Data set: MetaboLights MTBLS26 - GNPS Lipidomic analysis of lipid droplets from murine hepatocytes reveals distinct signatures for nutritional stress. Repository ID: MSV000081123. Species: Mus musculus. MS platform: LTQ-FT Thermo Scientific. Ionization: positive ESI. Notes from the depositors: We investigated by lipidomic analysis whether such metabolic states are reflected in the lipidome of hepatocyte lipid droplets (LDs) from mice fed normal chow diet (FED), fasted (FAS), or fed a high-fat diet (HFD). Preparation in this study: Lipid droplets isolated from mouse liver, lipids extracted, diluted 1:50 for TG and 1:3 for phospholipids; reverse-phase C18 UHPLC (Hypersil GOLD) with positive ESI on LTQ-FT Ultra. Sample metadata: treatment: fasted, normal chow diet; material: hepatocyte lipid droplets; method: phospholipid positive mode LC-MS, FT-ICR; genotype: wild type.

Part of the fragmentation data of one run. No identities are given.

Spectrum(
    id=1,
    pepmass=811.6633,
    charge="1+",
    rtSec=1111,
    mz_array=np.array([183.9680, 794.5788, 555.5707, 752.6490, 570.5482, 544.5807, 597.5041, 751.3320, 466.5349, 465.3940, 752.1401, 464.1917, 531.5215, 568.5784, 572.3776, 518.5398, 338.0900, 540.4500, 475.4986, 337.2281, 185.0960, 649.5131, 314.2590, 599.5500, 575.3017, 490.5172, 530.3286, 583.4565]),
    intensity_array=np.array([1000, 665, 423, 250, 232, 224, 213, 213, 168, 167, 155, 154, 153, 122, 119, 114, 105, 97, 97, 89, 84, 84, 83, 80, 77, 73, 73, 69])
)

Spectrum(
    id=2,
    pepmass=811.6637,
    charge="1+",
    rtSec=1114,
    mz_array=np.array([183.9779, 794.3240, 465.3526, 466.2235, 752.5649, 555.5345, 597.5003, 184.9703, 529.4312, 544.4308, 489.9991, 624.5292, 596.5757, 571.2690, 570.4092, 531.5151, 623.5295, 513.4045, 793.5638, 235.1583, 338.2316, 733.3304, 511.3485, 751.1736, 542.3511, 296.1987, 489.2616, 776.6595]),
    intensity_array=np.array([1000, 996, 500, 403, 351, 294, 265, 262, 258, 240, 221, 221, 191, 181, 180, 155, 151, 147, 142, 137, 129, 128, 125, 121, 121, 111, 111, 103])
)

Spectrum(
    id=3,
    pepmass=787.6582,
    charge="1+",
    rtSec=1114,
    mz_array=np.array([183.9501, 770.5348, 600.4145, 490.3372, 184.9763, 752.7328, 598.5042, 492.3514, 572.4051, 489.3785, 599.5256, 769.6521, 491.3781, 574.6005, 626.4454, 440.5205, 546.2972, 597.4139, 545.4633, 337.3323, 441.4355, 520.3539, 518.0271, 488.7019, 570.8200, 338.1833, 504.3810, 487.4289]),
    intensity_array=np.array([1000, 831, 256, 144, 130, 118, 104, 103, 93, 90, 76, 65, 60, 34, 27, 27, 25, 24, 22, 21, 21, 21, 21, 20, 19, 16, 15, 15])
)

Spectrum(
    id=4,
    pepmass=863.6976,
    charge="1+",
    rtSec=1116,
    mz_array=np.array([846.5508, 845.5598, 598.4152, 596.4135, 597.3906, 595.3705, 570.4568, 568.3467, 569.4081, 566.2725, 828.6760, 337.2217, 517.4111, 622.5110, 518.4225, 567.3912, 621.4984, 544.3812, 338.2960, 594.4052, 583.4767, 311.1109, 543.3593, 542.3584, 593.4879, 541.3456, 624.3960, 565.2578]),
    intensity_array=np.array([1000, 270, 267, 244, 181, 180, 166, 147, 132, 123, 98, 93, 91, 86, 84, 83, 67, 65, 60, 58, 57, 46, 43, 43, 42, 42, 40, 40])
)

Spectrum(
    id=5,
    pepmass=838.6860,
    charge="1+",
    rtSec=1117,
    mz_array=np.array([821.6046, 597.4072, 820.5991, 596.4123, 571.3983, 541.4113, 803.6742, 599.3848, 543.3434, 595.3847, 598.4788, 337.2121, 569.4247, 570.4573, 572.4255, 545.4048, 540.3345, 492.3448, 542.3680, 573.5057, 338.3455, 491.4161, 539.3605, 802.7057, 623.4905, 517.3131, 567.3981, 544.4957]),
    intensity_array=np.array([1000, 342, 302, 136, 126, 119, 111, 107, 104, 100, 90, 88, 85, 75, 72, 67, 66, 65, 54, 51, 51, 44, 39, 36, 36, 34, 34, 32])
)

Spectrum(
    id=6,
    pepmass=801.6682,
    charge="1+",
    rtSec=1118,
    mz_array=np.array([545.4501, 489.4155, 575.4889, 471.4780, 783.8243, 491.2690, 463.4052, 519.3972, 521.4769, 221.2611, 517.6613, 602.3541, 301.2941, 577.7159, 184.1353, 435.2859, 313.0877, 601.4400, 573.4414, 574.6819, 235.0534, 419.1354, 766.9550, 499.5134, 691.7666, 660.5832, 298.9529, 603.7695]),
    intensity_array=np.array([1000, 942, 504, 460, 400, 385, 272, 246, 193, 180, 169, 145, 133, 130, 115, 112, 108, 100, 87, 83, 78, 77, 73, 71, 67, 66, 65, 64])
)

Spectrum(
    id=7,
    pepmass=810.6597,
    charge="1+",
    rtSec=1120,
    mz_array=np.array([793.4793, 183.9413, 465.2928, 569.4337, 337.2641, 595.4655, 545.6020, 597.2749, 543.3547, 517.3293, 751.6806, 293.2488, 775.7868, 623.5650, 515.2483, 311.2751, 269.2232, 627.4852, 491.3972, 541.2481, 530.4442, 403.3056, 511.3746, 339.2269, 513.3313, 630.7201, 235.2440, 625.5610]),
    intensity_array=np.array([1000, 625, 466, 310, 180, 178, 151, 141, 139, 138, 129, 110, 109, 103, 93, 89, 81, 77, 75, 71, 69, 65, 55, 54, 51, 49, 49, 47])
)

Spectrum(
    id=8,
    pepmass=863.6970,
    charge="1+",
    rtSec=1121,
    mz_array=np.array([846.5604, 598.4489, 596.4226, 570.4734, 597.3670, 595.4000, 569.4122, 568.3678, 337.3135, 517.4363, 828.6757, 622.5468, 583.4717, 518.3450, 565.4536, 566.3743, 543.2225, 567.3098, 621.4044, 581.3433, 542.2624, 544.4693, 335.1612, 336.3937, 312.3149, 594.4943, 635.4952, 600.5150]),
    intensity_array=np.array([1000, 286, 258, 185, 158, 144, 125, 120, 118, 112, 111, 109, 106, 105, 104, 91, 81, 76, 73, 59, 57, 53, 47, 43, 43, 40, 38, 38])
)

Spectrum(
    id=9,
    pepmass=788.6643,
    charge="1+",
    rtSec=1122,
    mz_array=np.array([183.9417, 771.5805, 601.4058, 491.3553, 600.5298, 599.5082, 184.9623, 490.3822, 573.5714, 770.5336, 492.2954, 493.4047, 572.3694, 489.2797, 753.5455, 186.0279, 488.3350, 571.5838, 545.3812, 598.3794, 504.5015, 519.4421, 627.6887, 517.4677, 495.3274, 261.2620, 466.3773]),
    intensity_array=np.array([1000, 553, 135, 84, 74, 70, 59, 54, 46, 44, 37, 35, 29, 28, 27, 24, 20, 19, 19, 17, 16, 13, 13, 12, 12, 11, 11])
)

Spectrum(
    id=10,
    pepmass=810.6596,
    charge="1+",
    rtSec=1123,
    mz_array=np.array([793.5493, 465.4075, 183.9081, 751.4487, 569.4017, 543.2487, 489.3628, 311.1377, 623.3997, 545.5231, 537.6780, 595.6140, 599.6945, 293.2005, 571.4376, 649.4775, 513.3832, 491.2900, 213.1232, 595.1102, 313.3195, 267.2176, 621.5387, 223.2792, 597.4518, 517.3856, 630.5639, 427.1754]),
    intensity_array=np.array([1000, 776, 574, 417, 394, 205, 193, 190, 166, 140, 135, 132, 115, 111, 99, 97, 93, 92, 90, 85, 84, 79, 78, 67, 65, 61, 57, 54])
)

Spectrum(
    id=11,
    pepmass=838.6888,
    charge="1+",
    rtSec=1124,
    mz_array=np.array([821.5826, 597.4457, 541.2876, 543.3918, 599.4137, 571.3685, 803.5400, 595.4696, 545.3893, 573.3209, 569.5000, 567.4075, 596.4310, 337.1693, 311.1403, 820.9686, 492.3072, 519.4519, 517.3463, 544.3964, 493.5650, 820.4196, 557.3014, 601.6251, 243.2134, 598.4044, 737.6545, 697.5652]),
    intensity_array=np.array([1000, 414, 142, 128, 118, 117, 117, 100, 88, 68, 60, 59, 49, 41, 38, 38, 37, 35, 32, 31, 30, 28, 27, 27, 26, 25, 23, 23])
)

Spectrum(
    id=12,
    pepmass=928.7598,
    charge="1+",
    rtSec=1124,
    mz_array=np.array([910.6058, 877.7111, 909.6894, 613.4039, 599.5079, 893.7873, 645.4919, 892.4511, 647.5965, 875.5967, 911.7182, 600.5282, 573.5519, 601.5090, 630.6105, 629.5183, 631.5665, 597.4918, 671.4579, 810.7204, 337.2336, 876.7303, 595.5938, 648.5676, 628.5286, 793.5330, 865.6011, 571.5688]),
    intensity_array=np.array([1000, 661, 535, 396, 395, 379, 236, 215, 211, 202, 193, 182, 178, 176, 171, 150, 117, 113, 109, 108, 96, 91, 88, 86, 83, 80, 79, 74])
)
